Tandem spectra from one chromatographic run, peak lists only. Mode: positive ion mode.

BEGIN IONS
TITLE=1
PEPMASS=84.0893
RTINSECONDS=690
83.9996 44
84.0423 44
84.0695 136
84.0799 990
84.0825 999
END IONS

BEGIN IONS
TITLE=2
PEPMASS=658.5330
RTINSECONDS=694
313.2680 176
313.2730 176
313.2805 233
385.2682 113
623.4844 176
641.4957 113
658.5374 999
END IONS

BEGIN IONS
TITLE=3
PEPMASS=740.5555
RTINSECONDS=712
146.9803 37
369.3497 37
535.5184 37
588.1222 37
599.5356 37
599.7466 37
622.4165 37
634.7115 37
665.2700 37
674.0705 37
679.3594 37
680.9070 37
740.5543 999
740.5659 616
END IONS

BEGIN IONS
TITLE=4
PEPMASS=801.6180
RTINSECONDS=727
184.0681 50
770.8551 100
801.6083 984
801.6163 884
801.6243 999
END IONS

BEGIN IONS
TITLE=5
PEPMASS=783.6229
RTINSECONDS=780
123.1457 20
724.5417 40
781.1584 40
781.6245 40
783.6127 999
783.6205 723
783.6324 647
END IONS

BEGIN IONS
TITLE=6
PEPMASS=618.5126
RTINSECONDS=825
88.1224 32
618.5073 999
618.5178 832
END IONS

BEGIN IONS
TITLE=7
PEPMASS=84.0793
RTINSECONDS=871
84.0473 37
84.0667 152
84.0771 307
84.0810 999
84.0836 999
END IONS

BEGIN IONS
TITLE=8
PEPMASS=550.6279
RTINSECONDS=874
541.9074 54
550.6253 858
550.6319 999
END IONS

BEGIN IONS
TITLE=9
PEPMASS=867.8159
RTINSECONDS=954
867.6218 175
867.6884 218
867.7092 218
867.7258 218
867.7341 303
867.7466 478
867.7591 756
867.7675 312
867.7841 854
867.8007 999
867.8090 807
867.8174 734
867.8340 619
867.8465 312
END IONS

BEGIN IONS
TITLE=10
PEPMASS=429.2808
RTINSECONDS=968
59.0630 120
429.2801 999
429.2859 558
END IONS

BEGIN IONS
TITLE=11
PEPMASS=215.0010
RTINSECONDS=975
59.0629 211
115.9229 103
127.0850 103
127.1057 103
156.9468 160
156.9521 263
157.0194 103
157.0318 103
215.0013 999
END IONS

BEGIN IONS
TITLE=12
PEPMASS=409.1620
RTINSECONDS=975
130.1615 98
149.0240 98
269.0063 98
351.1619 98
392.2822 98
409.1606 999
409.1664 749
END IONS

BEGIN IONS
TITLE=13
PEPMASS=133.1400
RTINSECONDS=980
55.0666 36
59.0815 36
86.0930 36
86.0996 72
87.0975 257
87.1002 148
87.1041 257
91.0955 72
116.1407 36
133.1397 923
133.1429 999
END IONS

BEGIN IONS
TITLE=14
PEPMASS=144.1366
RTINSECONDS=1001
59.0642 190
60.0466 190
102.0903 251
102.1289 123
144.1374 999
END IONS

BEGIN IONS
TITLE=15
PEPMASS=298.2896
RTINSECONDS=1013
228.2003 392
240.1734 392
248.2498 803
263.1230 196
263.2307 196
266.2492 607
266.2561 999
266.2722 392
281.1680 196
281.2344 196
281.2960 196
END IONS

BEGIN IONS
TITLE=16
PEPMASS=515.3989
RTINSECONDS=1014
143.0164 244
329.2076 378
329.2178 439
457.2863 500
457.2954 804
457.3075 938
457.3165 560
457.3256 560
515.3929 560
515.4025 999
END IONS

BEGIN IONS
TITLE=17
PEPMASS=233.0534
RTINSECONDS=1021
132.0025 82
132.0074 126
173.0287 583
173.0343 665
174.9969 126
215.9784 41
216.1674 41
218.1600 41
221.0725 41
233.0536 999
END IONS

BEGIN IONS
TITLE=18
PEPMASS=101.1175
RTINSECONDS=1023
55.0541 98
55.0635 98
59.0523 196
59.0609 304
59.0707 98
60.0543 98
70.0393 98
71.0682 98
72.0711 98
83.0489 98
101.1161 999
END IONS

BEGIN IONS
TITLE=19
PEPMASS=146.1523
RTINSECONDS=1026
58.0660 138
69.0353 34
70.0427 34
72.0829 34
86.0916 34
90.0908 34
100.0772 34
100.1098 67
104.1028 34
104.1086 105
128.0729 34
146.1491 449
146.1525 999
146.1559 688
END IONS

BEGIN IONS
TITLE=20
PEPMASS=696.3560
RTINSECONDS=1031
696.0989 155
696.1511 155
696.1959 206
696.3226 268
696.3375 525
696.3450 793
696.3524 999
696.3599 896
696.3785 525
696.3972 206
696.4270 268
696.4382 155
696.4792 206
696.5575 155
END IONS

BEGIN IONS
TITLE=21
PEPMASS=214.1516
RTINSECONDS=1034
127.0850 145
172.1469 72
179.0401 72
197.1291 188
214.1487 478
214.1549 999
END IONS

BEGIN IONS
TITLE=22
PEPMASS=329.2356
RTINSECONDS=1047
98.9848 168
174.9893 277
174.9949 331
176.9873 168
251.0019 223
252.9891 277
252.9936 386
252.9981 331
329.2380 999
END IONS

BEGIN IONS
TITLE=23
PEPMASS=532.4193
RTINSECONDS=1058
329.2128 303
329.2179 303
515.3832 307
515.3928 921
515.4025 892
515.4089 962
515.4153 929
515.4217 655
532.4191 999
END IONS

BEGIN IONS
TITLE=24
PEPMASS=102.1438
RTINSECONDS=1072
58.0683 194
58.0726 154
60.0487 861
60.0848 999
74.0989 428
74.1038 170
END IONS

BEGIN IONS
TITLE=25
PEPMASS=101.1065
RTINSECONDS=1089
56.0503 45
56.9861 45
59.0328 45
59.0534 45
59.0610 230
59.0653 230
60.0521 45
83.0039 45
83.0554 45
83.0863 45
84.0809 45
101.1048 999
101.1077 859
END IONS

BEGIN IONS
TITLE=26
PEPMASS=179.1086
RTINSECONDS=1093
59.0588 500
59.0805 500
72.0459 500
73.0303 500
117.0929 500
119.0457 500
120.0529 500
120.9835 999
133.0648 500
148.9881 999
END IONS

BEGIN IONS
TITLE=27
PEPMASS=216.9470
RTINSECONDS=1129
98.9710 140
98.9780 187
157.0302 93
158.0037 140
158.0091 859
158.0144 999
158.0215 243
173.0790 187
216.9451 289
END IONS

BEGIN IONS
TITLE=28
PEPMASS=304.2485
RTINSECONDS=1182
111.1212 328
113.0598 999
199.1579 426
199.1639 508
199.1698 671
287.1507 328
287.2177 426
304.2458 590
END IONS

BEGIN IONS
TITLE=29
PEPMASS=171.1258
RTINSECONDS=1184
55.0602 164
72.0481 672
89.0718 999
END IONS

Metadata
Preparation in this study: Plasma lipid extraction; UPLC (ACQUITY H-Class) coupled to TripleTOF 5600 mass spectrometer.
Run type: pooled QC
Data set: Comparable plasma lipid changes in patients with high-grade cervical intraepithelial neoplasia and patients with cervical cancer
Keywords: Cervical cancer, Lipid metabolism
MassIVE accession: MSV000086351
